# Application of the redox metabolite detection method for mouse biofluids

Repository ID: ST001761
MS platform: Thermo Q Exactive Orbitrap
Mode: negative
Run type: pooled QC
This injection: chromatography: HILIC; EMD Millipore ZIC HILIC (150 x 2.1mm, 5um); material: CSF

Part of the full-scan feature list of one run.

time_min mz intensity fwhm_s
8.60 222.915 5.9e4 29
8.60 141.031 3.4e4 17
8.60 74.994 3.2e4 39
8.60 153.092 2.3e4 39
8.60 125.097 2.2e4 26
8.60 149.046 1.8e4 17
8.62 308.099 1.9e5 14
8.62 215.033 1.4e5 17
8.62 217.030 5.1e4 15
8.62 306.985 4.9e4 5
8.62 94.993 3.8e4 62
8.62 151.004 3.4e4 6
8.62 236.005 2.9e4 13
8.62 231.062 2.2e4 15
8.62 125.061 2.1e4 38
8.62 372.067 2.1e4 8
8.65 283.030 5.6e4 14
8.65 185.082 4.0e4 142
8.65 134.047 3.6e4 15
8.65 127.999 3.2e4 38
8.65 127.003 2.8e4 8
8.65 353.073 2.5e4 15
8.65 130.999 2.2e4 23
8.65 112.999 2.0e4 21
8.67 383.986 1.5e5 14
8.67 179.056 1.5e5 21
8.67 254.015 1.1e5 25
8.67 118.051 8.3e4 15
8.67 195.051 7.1e4 15
8.67 347.026 4.6e4 21
8.67 187.022 3.0e4 14
8.67 184.991 2.5e4 14
8.67 153.020 2.0e4 11
8.67 225.150 2.0e4 6
8.67 166.066 1.9e4 18
8.67 298.115 1.8e4 5
8.67 483.112 1.8e4 6
8.70 219.071 1.5e5 15
8.70 113.036 3.1e4 14
8.70 213.002 2.9e4 32
8.70 361.008 2.5e4 8
8.70 151.077 2.3e4 39
8.70 461.131 2.2e4 14
8.70 97.030 2.0e4 9
8.72 257.981 1.3e5 3
8.72 306.985 5.1e4 3
8.72 143.035 7.2e4 23
8.72 383.047 6.9e4 12
8.72 367.106 5.8e4 10
8.72 137.036 3.9e4 30
8.72 123.061 3.8e4 11
8.72 141.017 3.4e4 17
8.72 153.017 2.7e4 23
8.72 157.051 2.6e4 18
8.72 218.950 2.4e4 8
8.72 164.981 2.3e4 18
8.72 213.143 2.1e4 44
8.72 328.925 2.0e4 27
8.72 282.034 1.9e4 6
8.72 185.055 1.8e4 6
8.75 163.074 1.4e5 14
8.75 96.977 9.3e4 8
8.77 175.014 1.2e5 8
8.77 157.087 9.0e4 241
8.77 122.025 4.6e4 112
8.77 276.992 3.8e4 6
8.77 185.118 3.1e4 24
8.77 223.077 2.8e4 6
8.77 239.140 2.1e4 14
8.80 154.062 9.2e4 17
8.80 127.004 5.3e4 8
8.80 187.061 3.2e4 29
8.80 167.038 2.9e4 20
8.80 341.073 2.9e4 7
8.80 121.041 2.7e4 26
8.80 363.055 2.3e4 6
8.80 458.903 1.9e4 12
8.80 269.028 1.8e4 5
8.82 395.021 1.4e5 7
8.82 389.034 7.1e4 12
8.82 145.051 5.5e4 186
8.82 113.061 4.1e4 21
8.82 593.037 3.9e4 4
8.82 155.071 3.2e4 24
8.82 124.040 3.0e4 18
8.82 145.087 2.7e4 15
8.82 159.103 2.5e4 12
8.82 410.986 2.5e4 5
8.82 407.045 2.1e4 12
8.82 345.044 2.0e4 7
8.82 388.027 1.9e4 5
8.85 170.028 4.5e4 142
8.85 102.056 4.5e4 63
8.85 175.040 4.4e4 6
8.85 221.182 3.5e4 12
8.85 349.042 3.2e4 5
8.85 339.057 2.8e4 7
8.85 372.066 2.5e4 4
8.85 389.003 2.4e4 6
8.85 262.153 1.9e4 11
8.85 356.976 1.8e4 12
8.87 306.985 6.6e4 3
8.87 426.938 3.1e4 3
8.87 99.009 2.7e5 11
8.87 119.035 1.5e5 24
8.87 185.155 7.9e4 282
8.87 149.010 5.3e4 38
8.87 371.024 5.1e4 9
8.87 278.002 4.4e4 12
8.87 380.029 3.5e4 4
8.87 380.018 2.9e4 6
8.87 334.076 2.8e4 4
8.87 223.134 2.7e4 10
8.90 250.145 6.7e4 12
8.90 768.063 5.5e4 6
8.90 601.022 4.5e4 4
8.90 388.006 4.1e4 6
8.90 587.049 3.9e4 9
8.90 234.158 3.4e4 15
8.90 488.204 2.5e4 10
8.90 463.017 2.4e4 4
8.92 112.988 2.6e5 13
8.92 192.023 1.3e5 20
8.92 363.074 1.1e5 4
8.92 365.036 1.1e5 16
8.92 118.041 7.5e4 154
8.92 220.147 6.2e4 21
8.92 327.034 5.8e4 12
8.92 299.044 3.8e4 6
8.92 502.220 3.7e4 4
8.92 586.042 3.1e4 4
8.92 466.990 3.0e4 3
8.95 129.092 2.0e5 108
8.95 570.046 2.0e5 16
8.95 185.112 1.6e5 193
8.95 223.028 1.2e5 43
8.95 235.170 1.2e5 139
8.95 74.991 1.1e5 185
8.95 117.008 8.9e4 6
8.95 357.027 7.7e4 4
8.95 564.029 6.7e4 7
8.95 362.049 6.6e4 4
8.95 280.207 6.0e4 4
8.95 331.072 5.1e4 7
8.95 254.221 4.1e4 4
8.97 769.071 1.7e5 13
8.97 189.004 1.6e5 12
8.97 88.040 1.0e5 13
8.97 371.066 9.1e4 4
8.97 515.232 7.1e4 15
8.97 92.022 7.0e4 184
8.97 227.071 5.5e4 6
8.97 371.023 5.4e4 4
8.97 373.057 5.4e4 4
9.00 73.029 2.0e5 27
9.00 151.040 1.9e5 614
9.00 83.014 1.8e5 13
9.00 389.003 6.2e4 6
9.02 209.030 2.7e5 33
9.02 131.035 1.6e5 12
9.02 572.057 1.6e5 15
9.02 201.021 1.6e5 12
9.02 501.217 1.0e5 20
9.02 228.205 8.9e4 4
9.02 375.015 8.6e4 18
9.02 322.021 8.2e4 4
9.02 433.006 6.7e4 7
9.02 550.061 5.7e4 13
9.02 543.060 4.9e4 4
9.04 351.080 1.9e4 16
9.05 385.063 2.6e5 28
9.05 95.980 2.1e5 56
9.05 437.020 2.0e5 11
9.05 393.048 1.9e5 8
9.05 350.049 1.7e5 10
9.05 86.001 1.6e5 13
9.05 487.201 1.4e5 10
9.05 381.025 1.3e5 12
9.05 579.040 8.0e4 12
9.05 298.046 6.3e4 4
9.05 485.206 5.7e4 6
9.05 436.024 5.2e4 10
9.07 138.020 2.6e5 50
9.07 549.058 2.2e5 15
9.07 157.014 1.7e5 9
9.07 161.009 1.6e5 142
9.07 96.977 1.3e5 7
9.07 542.064 7.8e4 4
9.07 278.002 7.1e4 4
9.09 359.020 2.2e4 19
9.10 393.013 1.6e5 15
9.10 306.986 9.3e4 7
9.10 441.181 9.2e4 15
9.10 130.023 7.3e4 6
9.10 392.052 6.2e4 4
9.12 234.992 1.8e5 3
9.12 375.003 1.5e5 11
9.12 117.008 1.4e5 12
9.12 72.993 1.2e5 13
9.12 535.074 9.7e4 13
